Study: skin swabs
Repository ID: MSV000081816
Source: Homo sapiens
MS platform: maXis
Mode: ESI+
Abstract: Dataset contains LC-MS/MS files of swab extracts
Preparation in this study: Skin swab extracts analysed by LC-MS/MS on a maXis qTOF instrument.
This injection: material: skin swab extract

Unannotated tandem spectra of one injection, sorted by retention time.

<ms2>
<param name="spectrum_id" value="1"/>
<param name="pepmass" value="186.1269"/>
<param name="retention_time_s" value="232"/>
<mz>99.0719 127.0922 127.1152 128.0893 143.9982 145.1034 145.1277 145.1458 145.9277 146.1071 147.0984 153.0881 163.1140 163.1881 164.1162 165.1754 181.9546 186.1285</mz>
<intensity>85 341 77 89 69 753 116 112 141 221 67 113 652 118 101 37 167 999</intensity>
</ms2>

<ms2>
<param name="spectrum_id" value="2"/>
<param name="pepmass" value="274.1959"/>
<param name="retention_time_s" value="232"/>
<mz>86.0945 144.1367 149.0991 155.0533 155.0817 170.1124 188.1275 219.1762 227.1844 229.1579 274.1982</mz>
<intensity>74 166 87 63 85 85 999 49 75 149 630</intensity>
</ms2>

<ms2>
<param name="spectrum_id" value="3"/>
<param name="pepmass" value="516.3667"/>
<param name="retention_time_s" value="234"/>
<mz>89.0647 99.0399 101.0577 117.9965 120.0599 147.0970 175.1301 199.1227 200.1511 219.1575 228.1195 256.0784 281.1181 291.0665 303.1023 365.2607 398.3564 433.2581 451.1835 465.1016 471.1457 488.2056 499.3433 500.2874 500.3329 504.2830 514.2126 514.3362</mz>
<intensity>324 354 215 231 271 513 271 284 228 235 341 327 248 294 231 288 212 248 284 235 208 347 999 218 215 238 407 334</intensity>
</ms2>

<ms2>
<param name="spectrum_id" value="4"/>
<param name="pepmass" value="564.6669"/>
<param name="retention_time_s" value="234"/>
<mz>89.0584 90.0637 95.0470 117.0870 129.0517 131.0802 133.0855 134.0863 135.1024 155.0929 159.1101 175.0981 177.1126 199.1209 208.0125 219.1222 221.1375 240.1071 265.1642 281.2271 309.1986 391.2256 397.2375 465.0991 537.1994 544.3740 545.3733 561.4049</mz>
<intensity>321 94 77 79 120 73 804 73 75 284 72 127 999 99 121 99 455 87 116 129 116 75 89 88 85 90 97 76</intensity>
</ms2>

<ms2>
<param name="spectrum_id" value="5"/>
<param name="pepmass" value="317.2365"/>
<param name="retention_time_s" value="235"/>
<mz>198.1835 199.1697 199.1872</mz>
<intensity>999 85 99</intensity>
</ms2>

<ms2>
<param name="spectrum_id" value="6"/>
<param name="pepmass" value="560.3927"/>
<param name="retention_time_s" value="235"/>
<mz>103.0740 104.0776 107.0316 133.0842 159.1068 175.0363 183.1089 199.1241 217.1406 233.1681 235.1013 263.1637 263.2041 291.1580 333.1794 341.2042 353.2016 357.1748 427.2878 431.0180 467.3174 489.9296 525.2151 543.2858 543.3706 544.3719 558.3644 560.3966</mz>
<intensity>139 95 177 283 88 139 98 95 132 112 81 92 110 99 82 81 129 102 82 94 160 100 93 115 245 125 82 999</intensity>
</ms2>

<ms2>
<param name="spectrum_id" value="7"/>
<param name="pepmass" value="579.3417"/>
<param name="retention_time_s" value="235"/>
<mz>89.0598 120.0816 129.0901 133.0872 171.1365 175.0891 177.1139 188.1049 199.1279 221.1433 228.1168 265.1650 295.1720 308.1738 309.1861 323.1576 327.1943 337.1463 365.1757 371.2283 372.1814 397.2294 403.7098 408.2093 429.1203 451.1731 491.0506 546.3379</mz>
<intensity>999 398 424 626 530 358 515 530 702 969 464 842 368 434 489 338 318 343 308 807 449 338 353 626 424 363 379 540</intensity>
</ms2>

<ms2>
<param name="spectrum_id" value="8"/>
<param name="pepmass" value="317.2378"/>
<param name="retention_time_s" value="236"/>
<mz>143.0869 198.1847 199.1820 200.1889 242.2072 257.1528 266.9124 271.1992 271.2314 289.1840 301.2160 315.1670 315.1914 317.2415</mz>
<intensity>242 999 242 157 106 121 101 77 97 149 138 99 125 577</intensity>
</ms2>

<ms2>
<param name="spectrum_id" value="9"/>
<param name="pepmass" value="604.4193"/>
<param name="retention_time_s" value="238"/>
<mz>89.0616 101.0614 131.0482 131.0692 133.0882 147.0956 161.1163 171.1049 177.1130 217.1402 226.0991 229.1141 253.1667 323.2374 381.2443 390.6780 410.2266 416.1811 496.1419 510.4056 526.3206 535.3622 587.3765 588.3928 589.2764 595.6776 597.7790 604.4268</mz>
<intensity>87 101 86 81 202 150 108 78 79 81 74 99 79 104 73 85 91 77 79 114 102 84 130 156 97 120 84 999</intensity>
</ms2>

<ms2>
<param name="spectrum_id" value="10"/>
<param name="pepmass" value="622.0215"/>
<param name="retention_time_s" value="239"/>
<mz>89.0598 133.0839 135.0959 167.9380 177.1156 194.0537 199.1241 221.1367 227.9246 254.9230 263.1373 279.1661 309.1972 331.9546 341.2516 349.9691 390.9816 393.9686 434.9825 455.9855 477.9850 485.2969 551.3354 558.0127 592.0192 616.7697 619.4120 622.0280</mz>
<intensity>70 151 36 24 39 27 43 97 37 25 27 23 43 30 28 33 23 27 24 45 30 23 45 36 24 24 28 999</intensity>
</ms2>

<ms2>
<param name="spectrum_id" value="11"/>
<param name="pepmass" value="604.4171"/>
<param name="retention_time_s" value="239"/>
<mz>103.0817 124.0775 133.0860 147.0989 186.1171 198.0767 210.0819 217.1811 239.1828 253.1359 253.1660 254.0006 269.1736 288.1771 291.1999 315.1849 331.1739 396.2780 441.2898 496.2020 505.5437 567.3246 569.3221 587.3962 588.4024 601.0080 602.4045 604.4244</mz>
<intensity>156 196 497 234 138 131 85 100 128 88 109 83 106 170 156 153 106 80 138 106 164 97 94 519 132 99 129 999</intensity>
</ms2>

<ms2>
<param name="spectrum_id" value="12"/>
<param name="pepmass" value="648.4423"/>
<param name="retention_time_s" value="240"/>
<mz>89.0574 105.0883 110.0697 131.0716 133.0848 147.0619 217.0492 219.1266 221.1388 233.0662 245.1361 271.1952 292.1718 293.2516 305.1504 307.1176 309.1928 371.1887 395.1846 463.2406 477.1066 501.2855 610.0953 611.3881 631.4247 632.4147 646.4954 648.4456</mz>
<intensity>152 164 125 127 715 178 133 133 153 291 169 160 143 174 239 141 183 246 134 157 150 129 174 146 241 134 174 999</intensity>
</ms2>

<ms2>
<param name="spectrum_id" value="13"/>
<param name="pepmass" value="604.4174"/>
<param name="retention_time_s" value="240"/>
<mz>101.0588 117.0896 133.0824 162.1326 175.1031 177.1110 228.1197 243.1324 249.1712 255.0868 279.1891 311.2110 319.1835 325.2233 339.7876 390.6792 399.1779 441.3058 480.2807 571.3266 583.6210 587.3902 601.1738 601.3184 602.1981 602.3344 602.4062 604.4178</mz>
<intensity>359 377 295 266 237 262 546 672 280 259 331 298 205 219 273 467 331 234 262 237 367 313 259 205 683 589 226 999</intensity>
</ms2>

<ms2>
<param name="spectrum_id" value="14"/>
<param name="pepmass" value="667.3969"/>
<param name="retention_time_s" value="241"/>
<mz>87.0445 115.0738 117.0874 124.0794 133.0852 134.0853 177.0871 177.1110 217.1184 219.1276 221.1408 228.9088 239.1491 254.1583 309.1925 393.9738 399.2246 425.1643 477.9888 479.9575 540.0283 558.2399 609.3847 622.0257 622.8918 643.2070 654.3406 665.7156</mz>
<intensity>223 202 161 298 870 163 210 201 212 245 232 154 197 193 274 232 171 157 204 195 201 171 163 999 259 167 172 197</intensity>
</ms2>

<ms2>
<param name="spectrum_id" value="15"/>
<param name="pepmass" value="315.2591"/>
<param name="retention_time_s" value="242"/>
<mz>163.0122 163.1093 173.1289 183.1160 197.1009 205.1248 209.1071 212.1985 213.1761 213.2021 225.1165 254.2822 276.9099 280.1269 296.2180 296.9539</mz>
<intensity>77 134 56 71 84 69 54 999 102 195 53 61 54 40 56 72</intensity>
</ms2>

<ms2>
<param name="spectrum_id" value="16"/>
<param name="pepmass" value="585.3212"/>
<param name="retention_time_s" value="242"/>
<mz>87.0413 106.0862 133.0822 133.1048 165.0920 177.1134 193.0494 194.0372 205.1505 221.1227 234.9564 237.0727 281.1053 286.9404 306.1365 376.2417 377.1935 421.1290 453.9395 468.1404 510.9301 516.2642 518.3104 523.1782 567.1732 568.2844 569.2067 577.3209</mz>
<intensity>426 387 275 383 283 271 999 329 337 383 267 356 275 302 263 383 294 325 364 240 349 341 283 387 252 503 236 271</intensity>
</ms2>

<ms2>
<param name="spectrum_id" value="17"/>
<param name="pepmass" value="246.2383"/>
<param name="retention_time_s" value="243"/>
<mz>106.0851 157.0664 182.1671 201.1276 204.0331 226.1817 227.1801 246.2404</mz>
<intensity>54 56 72 68 67 109 106 999</intensity>
</ms2>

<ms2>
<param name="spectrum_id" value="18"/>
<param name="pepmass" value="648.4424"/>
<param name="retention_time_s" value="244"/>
<mz>110.0692 133.0855 147.0936 176.8587 183.1140 191.1078 228.1115 236.1203 237.0973 317.6954 351.2389 381.0780 419.8260 425.1082 444.3598 469.1164 555.3731 609.2373 616.0685 630.4297 634.7610 645.3116 646.0946 646.2504 646.2993 646.3397 646.4375 648.4507</mz>
<intensity>357 999 422 297 452 396 659 388 349 474 521 306 362 306 297 310 383 323 336 375 306 456 405 405 314 314 620 797</intensity>
</ms2>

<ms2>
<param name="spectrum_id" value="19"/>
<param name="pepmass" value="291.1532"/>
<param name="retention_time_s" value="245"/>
<mz>97.0623 123.0438 187.1110 199.1424 201.1601 211.1299 215.1577 217.1167 217.1509 244.0631 245.1526 246.1595 247.1295 248.1343 263.1033 271.0860 273.1372 275.1330 289.1905 291.1565</mz>
<intensity>112 100 219 33 83 34 67 83 86 106 379 209 95 98 101 111 75 114 111 999</intensity>
</ms2>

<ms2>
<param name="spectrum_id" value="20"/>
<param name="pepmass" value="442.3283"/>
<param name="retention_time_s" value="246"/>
<mz>117.1115 133.0875 143.0903 175.1290 189.0445 192.0929 193.0436 198.1342 200.1407 219.0823 233.1752 234.1764 237.0711 257.1568 269.2719 291.2136 319.1838 338.0194 347.2045 352.1516 401.1827 403.2340 418.2042 425.3089 426.3225 429.6667</mz>
<intensity>252 368 123 287 315 280 533 221 340 231 400 105 350 182 175 189 273 186 245 266 309 365 203 999 579 60</intensity>
</ms2>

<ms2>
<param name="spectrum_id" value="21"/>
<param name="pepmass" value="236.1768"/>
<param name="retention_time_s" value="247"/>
<mz>101.0723 103.0747 109.1015 145.0929 171.1119 174.9518 183.1657 200.1379 220.1291 220.1770 226.2147</mz>
<intensity>95 47 80 45 999 58 50 78 43 93 207</intensity>
</ms2>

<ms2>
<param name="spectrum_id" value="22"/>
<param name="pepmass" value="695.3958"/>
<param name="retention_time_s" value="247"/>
<mz>87.0448 133.0848 177.1115 193.0463 193.0896 227.2201 237.0777 238.1017 278.1829 283.1688 328.1501 348.1787 353.2102 368.2115 372.2352 374.9349 399.1452 438.2654 441.2701 455.0925 490.0390 554.9938 577.2917 609.2231 662.2718 691.4705 692.4310 693.3506</mz>
<intensity>329 528 581 999 361 378 837 345 337 288 361 300 300 345 305 305 284 272 252 280 300 325 264 341 272 288 402 349</intensity>
</ms2>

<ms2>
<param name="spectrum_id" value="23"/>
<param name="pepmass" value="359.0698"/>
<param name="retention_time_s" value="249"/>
<mz>149.0216 193.0476 194.0549 341.0592 357.1912 359.0737</mz>
<intensity>111 999 64 100 42 297</intensity>
</ms2>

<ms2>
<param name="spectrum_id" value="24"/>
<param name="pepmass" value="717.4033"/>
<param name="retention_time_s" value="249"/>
<mz>89.0578 177.1153 185.2138 193.0476 194.0320 226.1143 237.0729 238.0777 240.1324 262.1642 266.1102 281.1062 282.1048 287.1522 291.0645 298.1476 325.1216 359.2477 361.2034 396.2374 399.2076 510.2134 524.2603 694.6713 698.4835 715.3484 715.4063 717.4043</mz>
<intensity>149 214 110 999 134 134 218 120 99 126 102 189 97 107 120 100 163 113 128 98 143 115 110 113 102 149 107 273</intensity>
</ms2>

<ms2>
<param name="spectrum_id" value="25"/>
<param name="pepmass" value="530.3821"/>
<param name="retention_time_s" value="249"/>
<mz>117.0963 133.0803 161.1416 177.1093 178.1112 190.1148 205.1590 210.1177 219.1580 221.1381 226.1051 233.0677 241.1139 241.1915 244.8718 310.1947 317.7018 319.1438 321.1789 325.1525 326.1852 327.1910 340.2557 412.2101 450.2432 513.3734 527.6804 530.3816</mz>
<intensity>296 727 245 528 284 260 317 311 531 465 250 226 305 299 247 232 392 235 299 269 999 290 226 296 308 347 395 338</intensity>
</ms2>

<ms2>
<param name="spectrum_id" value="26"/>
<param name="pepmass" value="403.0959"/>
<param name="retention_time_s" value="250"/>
<mz>193.0480 194.0486 237.0740 341.0643 342.0723 359.0721 360.0746 385.0894 386.0987</mz>
<intensity>999 58 534 358 56 483 76 787 66</intensity>
</ms2>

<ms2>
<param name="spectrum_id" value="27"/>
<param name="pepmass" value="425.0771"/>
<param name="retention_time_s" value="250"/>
<mz>87.0434 117.0861 121.0665 133.0795 173.0809 173.0946 211.1442 226.0976 235.1573 240.1197 258.0569 267.0406 269.0038 279.0948 287.1013 297.1292 309.2159 328.2342 344.3534 379.1762 386.1740 387.2413 390.2008 397.0246 407.2506 423.2206 423.2617 423.3123</mz>
<intensity>762 648 999 465 815 736 727 622 534 605 429 727 701 447 578 491 648 552 640 596 447 491 596 438 596 692 692 491</intensity>
</ms2>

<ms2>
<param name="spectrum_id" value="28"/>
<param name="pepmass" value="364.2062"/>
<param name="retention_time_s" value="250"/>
<mz>109.1020 151.0779 155.0826 167.0853 173.1269 182.0990 200.1139 201.1317 209.1313 228.1175 231.1323 247.1307 255.1729 273.1647 282.1834 285.1692 294.1702 298.2816 301.2007 302.1812 303.1569 306.1686 316.1976 317.2078 331.1853 346.1801 362.1994 364.2089</mz>
<intensity>139 131 119 99 139 105 117 120 175 130 110 101 403 168 102 111 111 153 131 139 128 98 999 214 122 104 137 683</intensity>
</ms2>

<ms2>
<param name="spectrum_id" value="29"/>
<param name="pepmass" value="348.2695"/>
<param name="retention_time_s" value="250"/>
<mz>155.0857 155.1035 169.1029 171.0952 173.1309 189.1237 190.1380 195.1329 198.1369 213.1517 217.1359 239.1846 239.2278 240.1805 241.1535 257.1900 257.2241 258.1934 277.2142 277.2476 285.1847 295.2215 303.1923 305.1507 307.8157 329.1766 331.1846 332.1762</mz>
<intensity>177 330 136 177 257 171 136 277 175 337 166 312 127 150 141 999 161 332 155 209 264 303 187 130 123 170 421 289</intensity>
</ms2>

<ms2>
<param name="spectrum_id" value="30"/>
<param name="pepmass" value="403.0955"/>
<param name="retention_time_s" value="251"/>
<mz>143.1021 144.1238 161.1186 193.0500 194.0517 219.0657 237.0726 238.0742 245.1487 269.1917 275.1682 293.2230 295.2200 317.2169 341.0677 341.1604 342.0612 343.1851 359.0739 360.0714 368.3239 385.0903 385.2031 386.0946 387.1050 392.7112 401.1949 401.4181</mz>
<intensity>71 114 83 999 122 83 647 91 92 122 74 101 110 84 231 70 184 67 773 133 71 944 73 348 89 85 104 57</intensity>
</ms2>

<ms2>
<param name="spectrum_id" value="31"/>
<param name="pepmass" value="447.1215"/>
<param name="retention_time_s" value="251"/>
<mz>89.0613 113.0724 149.0223 193.0476 197.0538 223.2527 228.1226 235.1724 237.0739 238.0783 239.0806 259.0850 297.0318 341.0605 359.0731 385.0874 386.0976 429.1184 429.1724 430.1246 445.2602</mz>
<intensity>99 45 106 458 46 50 86 42 999 65 70 44 57 248 124 612 167 726 74 173 112</intensity>
</ms2>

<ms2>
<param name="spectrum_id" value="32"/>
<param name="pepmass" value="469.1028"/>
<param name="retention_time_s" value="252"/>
<mz>82.1114 87.0408 103.0839 118.0861 124.0777 133.0826 139.0507 144.0780 157.0891 173.1151 177.1036 210.8062 226.1026 229.1221 240.1441 251.0488 256.1857 289.1743 295.2328 308.0737 422.1622 433.1730 434.1831 449.2525 466.3759 467.1281 467.2771 469.1085</mz>
<intensity>86 84 87 78 82 340 87 113 78 102 140 82 82 126 72 67 77 94 81 115 78 70 73 102 152 94 82 999</intensity>
</ms2>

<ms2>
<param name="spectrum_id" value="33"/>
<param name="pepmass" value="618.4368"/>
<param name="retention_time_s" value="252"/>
<mz>90.0631 103.0390 103.0761 117.0884 177.1066 191.1273 208.9532 228.1240 233.1673 245.1395 257.1260 277.1989 304.8252 321.1597 331.9502 333.1108 348.1471 349.1552 349.1802 417.2009 439.0516 461.2792 502.0990 537.3652 540.0038 557.3635 601.4083 618.4395</mz>
<intensity>95 121 95 102 86 77 84 95 111 74 84 75 101 76 205 123 81 196 92 81 81 127 82 76 137 81 206 999</intensity>
</ms2>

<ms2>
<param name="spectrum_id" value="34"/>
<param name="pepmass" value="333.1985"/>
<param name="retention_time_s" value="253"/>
<mz>95.0848 136.1267 145.1077 158.0698 185.0927 189.9798 198.1876 203.1427 213.1230 225.1589 241.2110 243.1620 259.1300 259.1991 262.0559 269.1924 270.1915 271.1870 285.1915 287.2043 287.2914 289.1695 299.0503 299.1617 315.1931 316.1994 317.1796 331.1816</mz>
<intensity>315 254 359 260 414 383 999 411 294 427 244 331 470 442 244 625 396 244 251 328 263 340 306 269 449 294 529 266</intensity>
</ms2>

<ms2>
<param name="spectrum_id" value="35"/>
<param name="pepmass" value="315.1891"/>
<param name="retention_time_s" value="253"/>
<mz>107.0861 121.1046 133.0637 160.1264 163.1096 165.0644 176.1120 186.1000 199.1241 206.1611 230.9790 244.8937 255.1377 269.1919 285.1529 295.2158 313.1188 313.1969 315.1935</mz>
<intensity>122 161 124 77 98 143 108 124 124 101 98 119 93 215 90 119 81 233 999</intensity>
</ms2>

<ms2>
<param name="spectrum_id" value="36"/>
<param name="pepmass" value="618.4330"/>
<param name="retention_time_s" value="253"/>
<mz>103.0705 181.0894 205.1361 205.1588 229.9251 239.1422 251.8529 260.1194 263.9936 287.9436 295.1536 351.9620 389.9789 392.2194 396.9431 407.1929 424.2088 431.7875 455.9924 472.1434 476.0053 480.1903 539.9983 550.1840 585.3115 601.4177 616.4305 618.4351</mz>
<intensity>220 261 261 179 307 174 184 176 245 212 263 204 207 261 186 197 227 194 197 220 233 179 414 202 186 442 192 999</intensity>
</ms2>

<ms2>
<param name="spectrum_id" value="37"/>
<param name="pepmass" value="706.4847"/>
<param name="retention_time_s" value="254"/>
<mz>89.0599 93.0700 117.0895 131.0814 133.0843 146.0926 177.1138 184.1281 219.1523 241.1496 249.1829 261.0667 307.2087 323.1791 387.1528 413.2956 463.2143 485.3021 494.7653 499.2431 520.0263 590.6875 644.0031 664.9126 665.0543 689.4772 703.3038 706.4914</mz>
<intensity>155 76 78 59 114 94 75 70 58 83 77 61 68 59 73 93 73 67 90 63 66 76 72 60 59 106 61 999</intensity>
</ms2>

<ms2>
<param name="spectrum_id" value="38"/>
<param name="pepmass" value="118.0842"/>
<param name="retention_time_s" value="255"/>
<mz>118.0852</mz>
<intensity>999</intensity>
</ms2>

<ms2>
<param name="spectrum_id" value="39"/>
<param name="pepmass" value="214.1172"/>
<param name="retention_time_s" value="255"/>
<mz>95.0860 123.1139 159.1121 177.1252 197.1526 214.1189</mz>
<intensity>133 27 101 126 106 999</intensity>
</ms2>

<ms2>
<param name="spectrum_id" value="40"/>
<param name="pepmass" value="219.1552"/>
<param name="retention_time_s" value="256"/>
<mz>110.1042 127.1108 128.1129 145.1187 201.1465 202.1518</mz>
<intensity>40 750 47 100 999 122</intensity>
</ms2>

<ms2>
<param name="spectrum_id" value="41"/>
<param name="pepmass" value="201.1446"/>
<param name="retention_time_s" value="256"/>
<mz>103.0733 115.9824 127.1113 145.1226 148.0145 165.1331 176.0015 176.9782 177.9569 183.9577 201.1460</mz>
<intensity>77 45 108 25 68 57 72 75 63 45 999</intensity>
</ms2>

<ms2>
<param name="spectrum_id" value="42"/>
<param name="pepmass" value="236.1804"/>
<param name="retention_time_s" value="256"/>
<mz>95.0854 109.0980 119.0472 127.1093 169.0705 170.1287 171.1312 183.1708 189.1663 192.1049 192.1337 197.0948 201.1506 202.1489 203.1466 219.1570 220.1657 227.2237</mz>
<intensity>143 214 141 158 108 841 201 152 170 104 600 114 999 226 123 326 179 166</intensity>
</ms2>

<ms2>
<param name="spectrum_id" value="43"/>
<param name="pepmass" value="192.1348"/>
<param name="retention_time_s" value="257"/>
<mz>105.9605 119.0499 130.9441 135.1165 173.0903 192.1367</mz>
<intensity>84 115 85 65 52 999</intensity>
</ms2>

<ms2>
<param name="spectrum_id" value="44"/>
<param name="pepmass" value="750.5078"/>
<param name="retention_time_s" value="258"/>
<mz>102.0536 104.0531 133.0859 185.0155 195.1096 216.0974 219.0992 234.1292 243.1153 244.0923 249.1303 277.0978 297.1072 364.1559 384.1411 417.1595 594.8974 604.3770 637.9134 642.3290 687.3661 720.6542 733.4988 734.5057 743.8162 747.8488 748.5479 748.7661</mz>
<intensity>510 557 619 515 525 583 453 588 453 484 484 427 541 468 437 510 442 479 494 500 447 916 754 520 583 583 671 999</intensity>
</ms2>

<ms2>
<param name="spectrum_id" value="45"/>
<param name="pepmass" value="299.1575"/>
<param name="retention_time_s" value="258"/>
<mz>95.0867 135.1137 136.1063 137.1269 153.0917 154.0811 157.1527 167.1049 183.1240 197.1857 199.1452 211.1475 213.2349 223.1284 239.2301 244.1376 253.1971 257.2474 258.2549 263.1974 275.9673 281.1614 297.1560 297.1771 299.1606</mz>
<intensity>243 101 162 146 97 249 156 146 144 253 117 148 109 154 208 129 402 121 55 129 77 101 101 133 999</intensity>
</ms2>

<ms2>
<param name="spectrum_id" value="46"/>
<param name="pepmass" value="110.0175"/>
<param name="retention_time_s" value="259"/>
<mz>77.9994 87.0005 89.5062 98.5123 98.6532</mz>
<intensity>350 329 458 999 137</intensity>
</ms2>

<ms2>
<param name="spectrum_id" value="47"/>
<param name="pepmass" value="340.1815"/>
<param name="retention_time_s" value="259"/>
<mz>95.0873 141.9762 147.1186 157.0928 159.1163 165.0625 173.0894 180.0934 222.0329 228.1161 236.0404 240.8695 257.0289 257.1955 258.2003 262.2295 288.1571 299.1577 302.2150 307.2068 317.1184 317.1677 317.1939 333.9249 338.1637 340.1853</mz>
<intensity>327 316 252 286 394 119 286 249 368 308 256 323 230 241 260 342 85 999 256 219 175 230 156 479 197 642</intensity>
</ms2>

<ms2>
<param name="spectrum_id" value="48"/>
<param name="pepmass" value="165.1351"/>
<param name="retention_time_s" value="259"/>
<mz>82.0624 96.0795 111.1180 138.1253 165.1355</mz>
<intensity>157 192 999 744 737</intensity>
</ms2>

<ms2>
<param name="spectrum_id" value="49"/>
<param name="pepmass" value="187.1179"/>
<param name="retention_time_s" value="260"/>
<mz>105.0691 128.9386 145.1015 145.1258 165.9271 169.0125 169.1224 185.0193 187.1189</mz>
<intensity>102 121 118 99 45 107 148 90 999</intensity>
</ms2>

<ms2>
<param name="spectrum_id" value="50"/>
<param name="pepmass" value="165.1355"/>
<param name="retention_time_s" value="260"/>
<mz>111.1139 137.9640 138.1273 138.8986 139.1254 154.0602 165.1376</mz>
<intensity>259 49 999 47 113 107 397</intensity>
</ms2>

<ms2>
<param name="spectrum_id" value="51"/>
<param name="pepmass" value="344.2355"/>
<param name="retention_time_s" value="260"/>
<mz>101.0731 115.0778 125.0955 140.0853 174.0739 174.1136 193.0785 209.1507 217.0887 219.1641 231.1367 275.1942 282.0824 284.1414 291.1979 294.1937 307.1826 310.2022 311.0930 324.8649 327.0087 327.2269 342.2991 342.3353 344.2321</mz>
<intensity>156 127 174 136 226 108 97 111 210 138 75 242 192 158 380 104 106 158 66 156 127 240 163 999 170</intensity>
</ms2>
